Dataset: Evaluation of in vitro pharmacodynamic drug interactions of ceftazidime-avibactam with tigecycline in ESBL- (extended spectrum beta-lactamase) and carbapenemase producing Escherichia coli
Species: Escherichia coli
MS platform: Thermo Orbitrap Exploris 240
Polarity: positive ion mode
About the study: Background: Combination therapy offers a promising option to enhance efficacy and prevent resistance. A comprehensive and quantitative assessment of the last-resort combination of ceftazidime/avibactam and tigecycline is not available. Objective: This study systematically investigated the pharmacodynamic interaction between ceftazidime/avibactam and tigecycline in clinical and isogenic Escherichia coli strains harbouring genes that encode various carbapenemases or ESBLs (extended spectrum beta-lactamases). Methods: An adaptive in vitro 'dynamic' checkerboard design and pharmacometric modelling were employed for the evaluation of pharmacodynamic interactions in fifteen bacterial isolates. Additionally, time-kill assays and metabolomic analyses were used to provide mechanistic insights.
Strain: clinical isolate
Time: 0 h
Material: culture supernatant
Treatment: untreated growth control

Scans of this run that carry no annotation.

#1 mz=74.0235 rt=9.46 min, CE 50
44.049(4);
56.049(100);
57.033(41);
74.024(9)

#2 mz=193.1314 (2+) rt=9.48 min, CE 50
50.080(3);
60.056(6);
70.065(100);
74.936(3);
77.167(3);
86.096(17);
95.345(3);
175.120(13);
228.414(8);
288.203(7)

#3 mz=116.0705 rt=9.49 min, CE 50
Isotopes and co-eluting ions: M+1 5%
70.065(100);
116.071(22)

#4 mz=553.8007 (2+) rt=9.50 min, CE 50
127.087(34);
143.118(60);
155.082(38);
187.109(34);
228.417(100);
228.470(19);
835.490(30);
850.012(18);
920.497(17);
936.493(34)

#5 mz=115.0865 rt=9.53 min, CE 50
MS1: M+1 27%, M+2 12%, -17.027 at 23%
70.065(100);
97.076(4);
115.087(9)

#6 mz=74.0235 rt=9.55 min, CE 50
44.049(4);
56.049(100);
57.033(48);
74.024(9)

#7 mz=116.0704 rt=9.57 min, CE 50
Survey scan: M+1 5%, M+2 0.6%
70.065(100);
116.070(22)

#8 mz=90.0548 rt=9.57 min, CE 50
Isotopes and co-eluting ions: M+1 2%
44.049(100);
90.055(5)

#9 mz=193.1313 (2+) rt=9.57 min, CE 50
60.056(5);
70.065(100);
86.096(17);
101.661(3);
116.070(4);
175.119(14);
228.397(9);
228.429(26);
260.211(3);
288.203(9)

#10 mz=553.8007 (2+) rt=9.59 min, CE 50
127.087(72);
143.118(100);
155.082(58);
187.108(40);
228.402(63);
228.435(48);
244.129(21);
499.562(16);
835.484(45);
936.489(28)

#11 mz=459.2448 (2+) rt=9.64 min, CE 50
110.060(11);
110.097(15);
112.112(21);
113.072(8);
114.346(10);
128.071(14);
147.113(8);
155.118(17);
228.418(100);
241.156(12)

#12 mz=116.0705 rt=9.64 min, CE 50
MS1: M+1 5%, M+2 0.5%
70.065(100);
116.071(23)

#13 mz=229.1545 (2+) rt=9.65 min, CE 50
70.065(100);
72.081(11);
84.044(9);
86.096(2);
118.086(2);
183.113(5);
229.155(4)

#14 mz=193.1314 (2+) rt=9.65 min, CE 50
60.056(6);
70.065(100);
86.096(16);
116.071(4);
119.049(3);
136.075(11);
156.113(3);
175.119(13);
228.424(13);
288.203(7)

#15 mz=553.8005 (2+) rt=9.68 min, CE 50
127.087(31);
129.102(12);
143.118(43);
155.082(16);
183.150(12);
187.108(27);
226.438(12);
228.411(100);
936.487(14);
1089.774(12)

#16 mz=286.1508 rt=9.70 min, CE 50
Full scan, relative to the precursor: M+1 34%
70.065(100);
83.060(18);
84.045(52);
86.060(23);
110.071(93);
166.933(20);
181.097(83);
209.091(48);
227.104(60);
286.151(42)

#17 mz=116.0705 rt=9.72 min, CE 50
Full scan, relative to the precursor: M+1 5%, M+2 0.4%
70.065(100);
116.070(22)

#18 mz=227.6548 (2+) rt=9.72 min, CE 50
70.065(100);
71.068(2);
84.081(15);
86.096(6);
129.102(5);
130.086(5);
147.113(6);
183.149(7);
244.165(6)

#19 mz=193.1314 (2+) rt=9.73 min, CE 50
60.055(6);
70.065(100);
86.096(17);
110.071(3);
116.071(5);
136.076(3);
158.092(3);
175.119(14);
228.405(2);
288.203(8)

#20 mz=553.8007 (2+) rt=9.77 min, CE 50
127.087(45);
143.118(70);
155.082(41);
183.149(15);
187.108(43);
228.412(100);
287.763(13);
808.362(11);
835.475(19);
936.489(44)

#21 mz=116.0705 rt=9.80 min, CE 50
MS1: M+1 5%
70.065(100);
116.071(23)

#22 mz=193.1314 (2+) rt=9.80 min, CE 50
60.056(5);
70.065(100);
86.096(15);
116.071(5);
156.113(2);
158.092(4);
175.119(14);
288.203(11)

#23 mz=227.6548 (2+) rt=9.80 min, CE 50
70.065(100);
84.044(3);
84.081(16);
86.096(8);
129.103(5);
130.086(5);
147.113(5);
183.149(8);
211.144(3);
244.166(5)

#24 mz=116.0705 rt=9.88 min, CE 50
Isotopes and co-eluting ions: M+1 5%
70.065(100);
116.071(22)

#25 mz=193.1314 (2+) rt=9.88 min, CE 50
60.056(6);
69.070(2);
70.065(100);
86.096(16);
116.070(5);
130.097(2);
158.092(3);
175.119(14);
288.203(10)

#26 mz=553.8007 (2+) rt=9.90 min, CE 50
127.087(16);
143.119(16);
155.082(16);
228.408(100);
228.439(22);
284.198(12);
289.961(11);
573.673(11);
826.559(11);
1105.463(13)

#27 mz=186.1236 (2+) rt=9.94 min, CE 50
60.055(6);
70.065(100);
72.081(17);
116.070(4);
158.092(4);
175.119(12);
228.410(5);
274.187(8)

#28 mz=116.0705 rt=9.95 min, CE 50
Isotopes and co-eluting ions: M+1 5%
70.065(100);
116.070(23)

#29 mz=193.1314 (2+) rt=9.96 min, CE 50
69.070(4);
70.065(100);
86.097(13);
90.850(4);
116.070(4);
136.407(4);
156.113(4);
175.119(12);
228.408(24);
288.201(6)

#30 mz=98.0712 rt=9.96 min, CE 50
70.065(100);
98.071(28)

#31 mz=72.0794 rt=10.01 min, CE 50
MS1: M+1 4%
55.054(100);
57.057(12);
72.081(92)

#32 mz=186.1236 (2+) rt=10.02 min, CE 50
60.056(5);
70.065(100);
72.081(21);
84.081(3);
116.071(5);
142.098(3);
158.092(3);
175.119(12);
228.417(20);
274.187(10)

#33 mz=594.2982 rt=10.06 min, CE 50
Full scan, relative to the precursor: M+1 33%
70.065(100);
72.081(34);
137.068(33);
171.077(84);
219.047(31);
338.169(33);
340.202(39);
353.216(31)

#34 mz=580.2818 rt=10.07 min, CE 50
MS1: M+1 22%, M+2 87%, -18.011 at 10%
70.065(38);
72.081(100);
159.113(79);
188.834(28);
204.046(28);
331.850(32);
532.412(33)

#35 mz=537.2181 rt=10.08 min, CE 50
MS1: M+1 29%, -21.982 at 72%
70.065(72);
72.081(73);
84.081(100);
110.072(70);
124.955(37);
225.175(36);
261.329(36);
417.281(32);
464.371(38)

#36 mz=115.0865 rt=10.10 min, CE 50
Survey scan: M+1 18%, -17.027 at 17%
70.065(100);
97.076(3);
115.087(10)

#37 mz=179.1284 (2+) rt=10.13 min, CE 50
64.981(2);
69.070(3);
70.065(100);
71.068(3);
84.081(36);
86.096(22);
129.102(7);
130.086(13);
147.113(16);
228.418(33)

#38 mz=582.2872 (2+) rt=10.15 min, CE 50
127.087(55);
155.082(34);
171.076(22);
187.108(28);
216.704(13);
221.837(13);
228.418(100);
428.218(17);
454.228(35);
639.912(13)

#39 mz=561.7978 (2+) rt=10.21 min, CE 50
127.087(31);
143.118(26);
155.081(9);
171.078(12);
187.109(19);
228.418(100);
244.130(11);
851.464(13);
952.484(15);
953.482(11)

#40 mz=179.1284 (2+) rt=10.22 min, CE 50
69.070(5);
70.065(100);
84.081(28);
86.097(17);
129.102(6);
130.086(19);
147.113(12);
228.399(8);
228.429(18);
269.004(5)

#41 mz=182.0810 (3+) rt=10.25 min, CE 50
91.054(39);
109.076(13);
110.072(19);
119.049(34);
123.044(56);
136.075(85);
147.044(21);
165.055(21);
228.391(16);
228.424(100)

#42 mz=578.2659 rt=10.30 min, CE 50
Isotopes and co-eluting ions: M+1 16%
70.065(100);
114.442(12);
228.412(84);
245.114(27);
518.411(10)

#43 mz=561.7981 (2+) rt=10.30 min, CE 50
192.959(6);
228.417(100);
232.913(6);
398.994(6);
952.492(10)

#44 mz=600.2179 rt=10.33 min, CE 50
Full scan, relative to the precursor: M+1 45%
70.065(100);
245.114(48);
258.145(14);
306.333(12);
391.796(13);
579.117(13)

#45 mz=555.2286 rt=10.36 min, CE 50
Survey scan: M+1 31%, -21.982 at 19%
70.065(100);
211.168(44);
395.118(51);
551.603(47)

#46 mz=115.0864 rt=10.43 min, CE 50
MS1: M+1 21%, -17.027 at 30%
70.065(100);
97.076(3);
115.087(10)

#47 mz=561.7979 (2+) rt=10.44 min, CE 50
127.087(36);
140.910(10);
143.118(42);
187.109(20);
228.397(39);
228.429(100);
409.524(11);
447.872(11);
851.474(12);
952.486(23)

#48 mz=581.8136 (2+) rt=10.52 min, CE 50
127.086(36);
143.081(39);
171.076(35);
183.150(47);
228.399(55);
228.431(100);
359.931(20);
555.289(35);
612.308(70);
725.396(26)

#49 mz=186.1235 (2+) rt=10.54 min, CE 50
60.056(4);
70.065(100);
72.081(18);
116.071(5);
140.143(4);
158.093(5);
175.119(11);
228.407(27);
228.439(7);
274.187(10)

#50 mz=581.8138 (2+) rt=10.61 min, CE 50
127.087(38);
143.082(69);
171.077(44);
183.150(31);
228.407(44);
413.110(21);
555.296(36);
612.308(100);
725.393(33);
823.466(20)

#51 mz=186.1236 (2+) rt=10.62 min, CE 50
60.056(6);
70.065(100);
72.081(19);
116.071(5);
142.097(2);
158.092(3);
175.119(12);
228.397(2);
228.429(6);
274.188(9)

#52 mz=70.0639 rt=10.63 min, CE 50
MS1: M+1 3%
43.054(1);
68.049(1);
70.065(100)

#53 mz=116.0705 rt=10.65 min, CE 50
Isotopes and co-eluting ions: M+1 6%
70.065(100);
116.071(21)

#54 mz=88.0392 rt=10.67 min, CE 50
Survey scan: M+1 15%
42.034(100);
43.054(7);
70.029(20);
88.039(50)

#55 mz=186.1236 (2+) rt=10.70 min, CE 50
60.056(5);
70.065(100);
72.081(18);
116.071(5);
142.098(3);
158.092(4);
175.119(14);
228.433(2);
274.187(11)

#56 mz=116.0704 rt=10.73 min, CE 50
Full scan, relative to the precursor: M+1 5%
70.065(100);
116.071(22)

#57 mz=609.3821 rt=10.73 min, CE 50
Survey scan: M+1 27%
70.065(100);
179.136(15);
288.203(28);
322.190(31)

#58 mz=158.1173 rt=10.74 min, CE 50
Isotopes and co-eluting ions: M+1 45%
56.049(15);
69.070(8);
70.065(100);
86.097(9);
112.076(8);
112.087(15);
112.112(87);
113.071(24);
158.118(22)

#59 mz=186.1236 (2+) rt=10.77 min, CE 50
60.056(6);
70.065(100);
71.068(2);
72.081(18);
116.071(4);
142.098(3);
158.092(4);
175.119(13);
274.187(10)

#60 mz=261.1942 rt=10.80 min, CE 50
56.049(4);
84.081(100);
85.084(61);
86.096(3);
129.102(5);
130.106(3);
147.113(3);
148.117(3);
244.173(5)

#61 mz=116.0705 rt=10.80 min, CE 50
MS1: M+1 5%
70.065(100);
116.071(22)

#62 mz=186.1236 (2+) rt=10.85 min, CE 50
60.056(5);
70.065(100);
72.081(17);
116.071(4);
158.093(4);
175.119(14);
228.401(3);
228.433(3);
257.160(2);
274.187(13)

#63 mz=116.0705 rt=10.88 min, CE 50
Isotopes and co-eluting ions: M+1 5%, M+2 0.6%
70.065(100);
116.071(23)

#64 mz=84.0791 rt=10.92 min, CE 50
41.038(26);
56.049(100);
84.081(9)

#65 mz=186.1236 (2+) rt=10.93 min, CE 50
55.054(3);
60.056(6);
70.065(100);
72.081(19);
84.081(4);
116.071(6);
140.144(5);
175.119(13);
228.409(17);
274.188(7)

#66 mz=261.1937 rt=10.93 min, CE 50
56.049(4);
84.081(100);
85.084(63);
86.096(3);
129.102(4);
130.087(2);
130.106(4);
147.113(3);
148.117(3);
244.173(5)

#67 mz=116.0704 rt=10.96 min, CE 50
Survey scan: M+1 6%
70.065(100);
116.070(22)

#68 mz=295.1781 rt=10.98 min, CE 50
56.049(4);
84.081(100);
85.084(44);
101.107(2);
121.084(2);
129.102(5);
130.106(3);
147.112(2);
278.157(2)

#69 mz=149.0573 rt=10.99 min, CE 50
42.042(2);
56.049(5);
57.053(7);
84.044(29);
85.048(100);
86.032(3);
102.055(5);
103.058(19);
131.053(13)

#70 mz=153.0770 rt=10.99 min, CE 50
59.060(13);
88.058(100);
106.069(17);
135.067(12)

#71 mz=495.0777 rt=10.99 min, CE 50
70.065(45);
80.923(35);
84.044(90);
102.055(48);
128.988(55);
164.081(42);
175.120(31);
240.020(32);
258.030(100);
452.132(33)

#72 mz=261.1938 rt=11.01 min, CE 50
56.049(4);
84.081(100);
85.084(61);
86.096(2);
129.102(4);
130.087(2);
130.106(4);
147.113(3);
148.117(4);
244.174(5)

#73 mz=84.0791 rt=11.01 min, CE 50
41.038(28);
56.049(100);
84.081(34)

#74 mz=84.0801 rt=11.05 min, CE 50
41.039(27);
56.049(100);
84.081(46)

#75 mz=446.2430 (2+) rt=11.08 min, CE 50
127.087(20);
129.102(26);
141.103(15);
143.082(14);
147.112(22);
228.417(100);
244.166(44);
554.307(22);
625.347(22);
779.423(11)

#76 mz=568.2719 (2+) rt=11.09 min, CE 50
127.087(100);
143.081(17);
147.076(18);
155.082(33);
171.077(10);
228.409(42);
244.130(43);
301.151(12);
414.199(27);
511.249(17)

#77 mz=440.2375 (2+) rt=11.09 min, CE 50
110.072(41);
127.087(100);
155.082(47);
156.077(43);
171.077(18);
228.403(78);
228.435(49);
555.297(22);
612.310(46);
725.394(32)

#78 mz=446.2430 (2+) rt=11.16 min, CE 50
127.086(67);
129.102(51);
141.102(39);
143.082(35);
147.113(51);
228.400(35);
228.432(49);
244.165(100);
554.305(55);
625.342(54)

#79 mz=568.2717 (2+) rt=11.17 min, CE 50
127.087(100);
155.081(35);
171.076(14);
228.410(50);
244.130(49);
414.199(24);
511.253(23);
568.275(16);
780.409(12);
795.396(16)

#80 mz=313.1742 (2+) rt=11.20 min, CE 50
70.065(100);
86.096(25);
127.087(14);
141.103(7);
228.418(89);
228.443(8);
329.194(8);
333.749(8);
400.232(19);
503.329(7)

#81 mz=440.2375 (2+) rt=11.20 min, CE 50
110.072(69);
127.087(100);
143.082(27);
155.081(41);
156.077(73);
162.391(25);
215.950(25);
228.423(47);
725.390(71)

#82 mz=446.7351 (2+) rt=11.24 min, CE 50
127.087(71);
129.102(56);
141.102(41);
143.081(47);
155.082(43);
228.407(51);
228.434(36);
244.164(100);
554.307(76);
625.344(51)

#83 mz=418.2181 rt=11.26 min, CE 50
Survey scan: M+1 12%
70.065(72);
84.081(100);
86.096(70);
173.130(26);
266.039(29)

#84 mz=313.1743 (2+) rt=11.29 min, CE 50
70.065(100);
101.071(4);
127.087(9);
141.102(3);
175.120(3);
228.411(6);
249.146(3);
255.146(5);
329.193(5);
400.230(16)

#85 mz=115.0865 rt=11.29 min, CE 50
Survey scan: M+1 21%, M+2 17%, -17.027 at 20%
70.065(100);
115.086(8)

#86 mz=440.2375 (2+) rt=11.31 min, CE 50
108.113(13);
127.087(77);
155.082(20);
171.076(24);
209.240(13);
228.417(100);
275.398(15);
523.190(13);
543.727(16);
725.396(46)

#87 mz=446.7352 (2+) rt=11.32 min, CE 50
127.087(27);
141.102(8);
143.082(14);
171.077(17);
228.395(18);
228.427(100);
497.285(8);
498.290(7);
554.304(21);
625.339(24)

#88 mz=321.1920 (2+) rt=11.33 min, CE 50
70.065(93);
84.081(100);
110.071(67);
120.081(10);
154.051(7);
167.491(7);
228.410(9);
251.151(8);
352.629(6);
441.294(7)

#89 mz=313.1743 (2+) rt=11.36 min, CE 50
70.065(100);
110.071(5);
127.086(12);
155.080(5);
175.118(6);
228.398(13);
228.430(27);
255.144(6);
329.192(8);
400.231(16)

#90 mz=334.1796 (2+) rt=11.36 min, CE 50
72.081(25);
86.060(100);
127.087(15);
143.082(16);
228.407(12);
228.436(11);
255.146(8);
329.195(8);
400.232(17);
554.304(15)

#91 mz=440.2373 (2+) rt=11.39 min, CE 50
127.087(41);
143.082(6);
155.082(8);
171.076(11);
175.119(7);
228.418(100);
398.148(6);
626.438(6);
725.392(25);
726.402(8)

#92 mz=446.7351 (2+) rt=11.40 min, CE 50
127.087(16);
155.082(7);
171.076(6);
228.391(6);
228.418(100);
251.317(5);
279.746(6);
497.282(6);
554.306(11);
625.350(10)

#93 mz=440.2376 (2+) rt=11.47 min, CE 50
102.055(12);
119.049(10);
127.087(39);
136.076(100);
143.081(11);
171.076(11);
228.395(17);
228.427(80);
265.118(12);
725.395(22)

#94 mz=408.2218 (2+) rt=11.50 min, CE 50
86.060(52);
135.541(10);
161.768(13);
214.881(12);
228.408(100);
228.439(25);
257.011(11);
422.650(15);
427.278(20)

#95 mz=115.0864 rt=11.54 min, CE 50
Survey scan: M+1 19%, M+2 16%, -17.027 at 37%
70.065(100);
97.076(3);
115.087(10)

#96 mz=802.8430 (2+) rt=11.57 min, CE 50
171.077(22);
188.936(17);
228.403(100);
228.436(70);
360.992(17);
376.001(15);
379.166(19);
502.834(17)

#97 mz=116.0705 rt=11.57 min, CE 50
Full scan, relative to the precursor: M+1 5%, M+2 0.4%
70.065(100);
116.071(23)

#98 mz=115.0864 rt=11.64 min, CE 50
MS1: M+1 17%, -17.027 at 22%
70.065(100);
115.086(9)

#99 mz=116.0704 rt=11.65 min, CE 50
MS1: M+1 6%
70.065(100);
116.070(22)

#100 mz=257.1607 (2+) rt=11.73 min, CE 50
70.065(100);
84.081(38);
86.096(20);
98.060(40);
98.096(80);
112.087(12);
139.087(17);
228.398(18);
228.431(32);
288.203(17)
